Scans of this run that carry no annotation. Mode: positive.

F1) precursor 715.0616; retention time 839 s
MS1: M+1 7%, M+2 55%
strong (>30%): 177.0436 179.0406 181.0376
medium (5-30%): 71.0371 73.0341 88.0636 285.0469 287.0439 340.0468
weak (<5%): 338.0504

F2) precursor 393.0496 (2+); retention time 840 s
strong (>30%): 71.0371 177.0437 179.0408
medium (5-30%): 73.0342 149.0238 222.3246 282.7339 308.7503 327.4757 418.8726

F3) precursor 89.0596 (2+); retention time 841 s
strong (>30%): 87.0041 89.0597
medium (5-30%): 72.0444 74.9977
weak (<5%): 71.0686 72.9371 75.9013 77.9988 90.9478 108.9584

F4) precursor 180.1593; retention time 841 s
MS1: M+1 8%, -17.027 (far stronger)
strong (>30%): 50.9463 76.0300 89.0597 134.0973 156.9334

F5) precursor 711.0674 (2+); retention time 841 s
strong (>30%): 177.0435 179.0406
medium (5-30%): 71.0371 88.0636 181.0377 283.0495 285.0467 338.0493
weak (<5%): 287.0439 336.0529

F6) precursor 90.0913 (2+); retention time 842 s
strong (>30%): 72.0808 90.0914
medium (5-30%): 70.0652
weak (<5%): 57.0576 58.9772 88.0042 97.0097

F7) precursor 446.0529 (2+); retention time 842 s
strong (>30%): 71.0371 177.0436 179.0405
medium (5-30%): 73.0342 88.0636 90.0607 91.6220 181.0379
weak (<5%): 52.0873 177.9310

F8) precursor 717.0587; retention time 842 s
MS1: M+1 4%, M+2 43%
strong (>30%): 177.0436 179.0406 181.0376
medium (5-30%): 71.0371 73.0341 88.0636 183.0348 285.0468 287.0438 289.0407

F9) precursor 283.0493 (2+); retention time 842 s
strong (>30%): 69.0700 71.0371 81.0699 83.0855 89.0596 95.0855 97.1013 109.1013 172.2839 297.3891

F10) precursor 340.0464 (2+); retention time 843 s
strong (>30%): 71.0371 73.0342
medium (5-30%): 74.5470 76.4863 87.4953 92.6326 97.9406 118.5987 222.5391 291.7538

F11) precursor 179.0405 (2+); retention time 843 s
strong (>30%): 137.9229 155.9333
medium (5-30%): 95.0855 96.8963 118.9675 133.1012 137.0959 161.0960 164.0404 173.9439

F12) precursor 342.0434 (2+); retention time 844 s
strong (>30%): 71.0371 73.0341 74.3488 91.6216 206.9298 228.6347 252.5684 306.4983
medium (5-30%): 110.6207 118.8061

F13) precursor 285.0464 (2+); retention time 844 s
strong (>30%): 57.0701 69.0699 81.0698 91.6226 95.0854 97.1012 109.1011 225.2215
medium (5-30%): 83.0854 121.1012

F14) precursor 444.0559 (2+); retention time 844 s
strong (>30%): 71.0371 177.0435 179.0405
medium (5-30%): 73.0340 88.0636
weak (<5%): 221.0547 283.6538 320.0895 379.8098 396.4621

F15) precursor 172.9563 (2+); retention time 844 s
strong (>30%): 90.9032 131.9298 149.9404
medium (5-30%): 108.9138 167.9509
weak (<5%): 59.0494 91.6230 126.9244

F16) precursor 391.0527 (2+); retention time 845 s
strong (>30%): 149.0234
medium (5-30%): 57.0702 71.0856 177.0438 179.0408
weak (<5%): 71.0371 167.0344 171.9932 229.6317 402.1515

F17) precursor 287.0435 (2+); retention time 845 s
strong (>30%): 57.0701 69.0700 85.8267 113.0597 171.1168 245.3237
medium (5-30%): 85.7546 173.1328 204.4036 235.5152

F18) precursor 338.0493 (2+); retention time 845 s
strong (>30%): 71.0371
medium (5-30%): 73.0341 98.5342 143.8531 154.0865 177.0437 182.0814 183.0848 258.0116 329.7427

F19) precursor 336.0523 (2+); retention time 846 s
strong (>30%): 71.0371
medium (5-30%): 79.3420 91.6223 95.2144 101.4431 103.4529 177.0434 179.0081 195.5897 203.1911

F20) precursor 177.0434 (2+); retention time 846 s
strong (>30%): 135.9265 153.9369
medium (5-30%): 94.8991 116.9721 118.9674 171.9472
weak (<5%): 59.0494 94.9012 112.9105 149.0235

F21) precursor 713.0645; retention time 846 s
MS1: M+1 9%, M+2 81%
strong (>30%): 177.0436 179.0406
medium (5-30%): 71.0371 73.0341 88.0636 181.0377 283.0494 285.0467 287.0439 338.0497

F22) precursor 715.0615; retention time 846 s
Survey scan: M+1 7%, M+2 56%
strong (>30%): 177.0436 179.0406 181.0377
medium (5-30%): 71.0371 73.0342 88.0636 285.0466 287.0438 340.0463
weak (<5%): 90.0608

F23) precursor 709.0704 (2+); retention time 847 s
strong (>30%): 177.0436
medium (5-30%): 71.0371 88.0636 179.0407 283.0499 285.0465
weak (<5%): 52.0873 336.0531 338.0486 468.3441

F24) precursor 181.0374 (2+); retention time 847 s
strong (>30%): 116.9720 121.1014 123.0804 174.9728
medium (5-30%): 93.0700 95.0856 107.0856 135.0807 135.1169 139.9882

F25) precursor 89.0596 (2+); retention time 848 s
strong (>30%): 87.0041 89.0597
medium (5-30%): 72.0444 72.9371 74.9977 90.9477 96.0093
weak (<5%): 86.5057 91.6230 108.9584

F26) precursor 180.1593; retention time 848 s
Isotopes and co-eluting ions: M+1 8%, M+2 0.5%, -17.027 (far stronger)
strong (>30%): 52.0727 57.0702 89.0597 152.8989

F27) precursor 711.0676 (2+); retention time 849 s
strong (>30%): 177.0436 179.0406
medium (5-30%): 71.0371 88.0636 181.0377 283.0497 285.0464 338.0502
weak (<5%): 287.0438 336.0524

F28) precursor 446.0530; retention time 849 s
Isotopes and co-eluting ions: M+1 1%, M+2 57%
strong (>30%): 71.0371 177.0436 179.0406
medium (5-30%): 73.0341 88.0636 90.0607 181.0378
weak (<5%): 283.9965 346.0739 426.8118

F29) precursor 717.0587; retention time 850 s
strong (>30%): 177.0436 179.0406 181.0377
medium (5-30%): 71.0371 73.0341 88.0637 183.0353 285.0463 287.0436
weak (<5%): 289.0410

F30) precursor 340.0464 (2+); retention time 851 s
strong (>30%): 71.0371 73.0342
medium (5-30%): 118.8154 132.9070 179.0410 211.1792 278.9775 289.6195 297.1877 348.8354

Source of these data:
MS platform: Thermo Exactive Plus Orbitrap
Run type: blank
Method: HILIC, positive mode
Title: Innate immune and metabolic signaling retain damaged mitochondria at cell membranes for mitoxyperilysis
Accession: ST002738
